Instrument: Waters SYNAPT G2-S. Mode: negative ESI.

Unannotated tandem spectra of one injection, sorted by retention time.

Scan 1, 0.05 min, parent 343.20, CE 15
M/Z | Intensity
104.9586 | 31
150.9490 | 51
158.9826 | 42
162.9534 | 53
164.9328 | 40
180.9630 | 100
190.8540 | 38
208.9513 | 32
208.9598 | 57
220.9301 | 32
226.8845 | 36
241.8508 | 31
248.9370 | 54
332.8657 | 30

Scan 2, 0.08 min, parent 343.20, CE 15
M/Z | Intensity
120.9340 | 15
148.9482 | 21
163.9564 | 16
164.9310 | 28
180.9639 | 20
181.9635 | 15
190.9062 | 15
208.9512 | 21
208.9592 | 100
230.8451 | 23
236.9027 | 24
248.9535 | 20
298.8599 | 22
324.9387 | 22

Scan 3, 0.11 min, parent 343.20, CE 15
M/Z | Intensity
62.9674 | 27
130.9836 | 28
135.9616 | 23
138.9277 | 23
146.8622 | 21
156.9018 | 34
181.9692 | 23
206.9388 | 23
208.9488 | 22
208.9604 | 100
238.8166 | 25
259.9228 | 27
283.7801 | 42
311.0617 | 32

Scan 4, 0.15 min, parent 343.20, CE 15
M/Z | Intensity
141.8671 | 32
148.9472 | 46
162.9534 | 62
164.9270 | 58
180.9647 | 100
194.9695 | 48
203.9327 | 39
208.9570 | 56
208.9643 | 32
228.8386 | 39
248.9387 | 52
276.8311 | 35
298.8826 | 35
325.7866 | 32

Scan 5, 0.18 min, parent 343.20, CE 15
M/Z | Intensity
141.8634 | 42
148.9487 | 62
180.9614 | 35
188.9569 | 70
208.9548 | 100
208.9628 | 37
214.9340 | 86
216.8591 | 37
222.9602 | 38
274.8246 | 46
276.8311 | 51
287.0526 | 60
298.8240 | 39
327.8058 | 36

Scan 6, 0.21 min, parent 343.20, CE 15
M/Z | Intensity
114.9868 | 45
138.9200 | 42
148.9487 | 51
162.9524 | 85
163.9557 | 41
164.9291 | 72
170.8856 | 30
180.9642 | 80
180.9697 | 40
190.8989 | 34
208.9614 | 100
221.9437 | 33
252.8595 | 34
265.8238 | 29

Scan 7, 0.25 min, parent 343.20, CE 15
M/Z | Intensity
156.8978 | 25
162.9505 | 29
162.9579 | 100
189.8861 | 42
208.9638 | 70
209.9617 | 70
230.9048 | 36
230.9281 | 33
232.9286 | 39
242.8684 | 35
250.9247 | 28
274.8461 | 29
276.9515 | 25
277.9371 | 35

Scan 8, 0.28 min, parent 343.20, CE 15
M/Z | Intensity
104.9594 | 66
120.9340 | 40
148.9493 | 50
158.9760 | 62
190.9525 | 64
197.9059 | 58
208.9545 | 100
208.9612 | 93
229.8663 | 43
230.9281 | 72
232.9268 | 44
234.9540 | 49
248.9423 | 59
278.9088 | 57

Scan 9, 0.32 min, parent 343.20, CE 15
M/Z | Intensity
118.9440 | 48
138.9280 | 61
145.9378 | 43
152.9694 | 41
158.9777 | 57
162.9554 | 100
164.9264 | 41
180.9629 | 62
186.9377 | 51
208.9622 | 43
260.8715 | 66
272.8555 | 44
276.9361 | 61
298.8644 | 50

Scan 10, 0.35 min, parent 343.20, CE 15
M/Z | Intensity
114.9864 | 35
120.9503 | 27
122.8963 | 32
162.9551 | 25
206.9465 | 34
208.9581 | 100
214.9416 | 27
222.9589 | 36
232.9223 | 27
258.8783 | 33
276.8278 | 31
280.8524 | 25
319.1714 | 24
325.8970 | 26

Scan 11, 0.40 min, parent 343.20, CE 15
M/Z | Intensity
148.9500 | 48
162.9468 | 44
162.9519 | 64
164.9267 | 100
172.9742 | 48
180.9642 | 62
200.9816 | 48
208.9552 | 70
208.9619 | 44
210.8812 | 66
248.9442 | 41
260.8702 | 42
268.8426 | 40
274.8895 | 56

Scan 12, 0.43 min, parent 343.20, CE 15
M/Z | Intensity
104.9607 | 30
140.9181 | 34
148.9491 | 29
152.9720 | 41
162.9546 | 100
164.9255 | 38
170.8866 | 31
180.8707 | 25
180.9677 | 77
208.9637 | 76
258.8352 | 28
260.8736 | 31
276.9443 | 49
278.9164 | 29

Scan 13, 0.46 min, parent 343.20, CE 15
M/Z | Intensity
154.9077 | 46
162.9558 | 100
164.9262 | 22
176.9559 | 28
178.9225 | 28
180.9295 | 22
208.9613 | 63
210.9051 | 42
230.9463 | 31
236.8602 | 28
260.8732 | 25
276.9413 | 68
280.8680 | 23
286.8038 | 22

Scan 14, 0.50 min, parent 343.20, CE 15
M/Z | Intensity
100.9547 | 60
104.9199 | 48
136.9329 | 69
144.9451 | 71
148.9511 | 53
162.8920 | 50
162.9571 | 100
168.9400 | 52
208.9592 | 48
254.8653 | 60
256.9167 | 45
274.8285 | 48
276.9379 | 69
296.8438 | 62

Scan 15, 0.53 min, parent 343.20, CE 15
M/Z | Intensity
130.9853 | 21
131.9828 | 28
148.9506 | 36
150.9483 | 44
162.9565 | 66
163.9606 | 21
164.9276 | 43
170.8881 | 29
180.9655 | 48
191.9548 | 22
208.9620 | 100
209.9635 | 33
216.9017 | 20
240.8749 | 22

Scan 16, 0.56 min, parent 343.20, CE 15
M/Z | Intensity
114.9889 | 53
136.9426 | 54
140.9214 | 53
152.8891 | 49
164.9277 | 81
166.9277 | 37
176.9573 | 41
194.9304 | 75
208.9621 | 82
211.9867 | 46
228.8499 | 49
240.8760 | 100
274.8364 | 40
278.8301 | 43

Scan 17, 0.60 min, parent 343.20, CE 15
M/Z | Intensity
148.9521 | 100
162.9561 | 30
164.9262 | 59
164.9338 | 31
164.9435 | 34
180.9679 | 69
220.8896 | 31
230.9455 | 50
234.9236 | 39
238.9176 | 72
254.7870 | 34
266.8819 | 56
284.9557 | 29
299.9477 | 36

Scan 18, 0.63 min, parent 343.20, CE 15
M/Z | Intensity
92.9590 | 59
96.9603 | 54
136.9321 | 44
164.9286 | 61
180.9689 | 100
204.9118 | 48
208.8645 | 47
208.9525 | 60
230.8641 | 63
238.9131 | 77
250.9118 | 47
256.8605 | 57
274.9055 | 49
278.9383 | 53

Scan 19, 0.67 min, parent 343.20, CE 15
M/Z | Intensity
144.9491 | 37
162.9552 | 100
180.9692 | 86
205.9583 | 47
208.9622 | 91
230.9349 | 49
238.8796 | 36
254.0928 | 40
259.9285 | 52
260.8778 | 43
275.9064 | 40
276.8369 | 54
276.9367 | 52
305.2024 | 49

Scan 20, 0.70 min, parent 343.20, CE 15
M/Z | Intensity
104.9584 | 25
162.9547 | 27
162.9593 | 40
163.9550 | 51
164.8970 | 32
164.9321 | 31
182.9631 | 28
202.9358 | 34
208.9625 | 100
208.9675 | 29
214.9450 | 31
230.9309 | 31
276.8551 | 28
276.9359 | 63

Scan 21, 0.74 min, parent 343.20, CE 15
M/Z | Intensity
94.9392 | 39
163.9575 | 83
164.9265 | 54
174.9837 | 45
182.9257 | 61
194.8892 | 55
204.9597 | 37
208.9618 | 100
240.8731 | 46
260.8738 | 45
274.8218 | 41
275.9077 | 50
277.9398 | 64
298.8602 | 71

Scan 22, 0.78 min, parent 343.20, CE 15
M/Z | Intensity
148.9475 | 21
162.9575 | 28
164.9724 | 21
180.9660 | 95
185.8756 | 17
192.9466 | 16
198.9411 | 26
200.9534 | 17
208.9619 | 100
218.9375 | 21
230.9430 | 21
260.8710 | 33
298.8672 | 33
300.8560 | 29

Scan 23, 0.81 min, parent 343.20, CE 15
M/Z | Intensity
120.9375 | 29
150.9468 | 30
162.9579 | 100
164.9281 | 29
208.9281 | 28
208.9618 | 63
216.9076 | 43
218.9640 | 38
240.8716 | 33
250.9467 | 40
258.9285 | 35
269.1459 | 32
276.8329 | 43
324.7802 | 29

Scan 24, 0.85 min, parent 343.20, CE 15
M/Z | Intensity
110.9266 | 52
136.9321 | 58
162.9514 | 42
162.9571 | 48
164.9389 | 80
180.9666 | 50
209.9634 | 56
212.8549 | 37
232.9472 | 100
254.8704 | 63
260.8733 | 40
277.9371 | 44
298.8417 | 37
308.8940 | 37

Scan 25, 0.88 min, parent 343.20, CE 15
M/Z | Intensity
140.9181 | 24
148.9496 | 32
156.9055 | 23
162.9543 | 25
181.2180 | 38
206.9305 | 26
207.8446 | 26
208.9554 | 59
208.9621 | 100
209.9603 | 25
216.8614 | 31
234.9399 | 28
276.9491 | 25
328.8699 | 26

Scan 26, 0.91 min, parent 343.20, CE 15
M/Z | Intensity
136.9320 | 22
138.9205 | 29
148.9501 | 29
158.9784 | 20
162.9560 | 40
164.9364 | 23
164.9511 | 20
182.9680 | 21
204.9083 | 22
208.9622 | 100
209.9616 | 31
232.9138 | 23
247.8662 | 27
275.8336 | 30

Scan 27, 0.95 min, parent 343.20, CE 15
M/Z | Intensity
103.9206 | 29
148.9502 | 39
158.9811 | 34
162.9594 | 90
164.9538 | 57
208.9611 | 100
230.9330 | 36
230.9429 | 34
236.8650 | 49
254.8547 | 28
258.8224 | 38
275.9072 | 32
276.9369 | 50
288.0043 | 32

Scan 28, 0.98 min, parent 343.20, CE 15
M/Z | Intensity
123.9048 | 40
136.9308 | 37
140.9161 | 63
142.9502 | 49
162.9541 | 68
164.9285 | 100
164.9500 | 44
180.9672 | 37
206.9834 | 41
217.8615 | 37
229.9721 | 43
274.8264 | 54
278.9155 | 38
294.9463 | 52

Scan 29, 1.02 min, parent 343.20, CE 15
M/Z | Intensity
114.9872 | 37
134.9660 | 37
141.8710 | 38
142.9818 | 37
180.9672 | 100
186.9405 | 64
195.8972 | 36
208.9599 | 46
212.8508 | 38
258.9278 | 53
270.8608 | 55
277.9330 | 39
278.9107 | 38
335.8073 | 43

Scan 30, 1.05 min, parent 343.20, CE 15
M/Z | Intensity
104.9588 | 57
150.9484 | 84
164.9254 | 52
186.9426 | 100
208.9317 | 52
208.9626 | 90
210.9694 | 61
248.9436 | 90
253.8558 | 64
254.8620 | 51
258.9268 | 57
276.9355 | 80
278.9178 | 66
298.8664 | 86
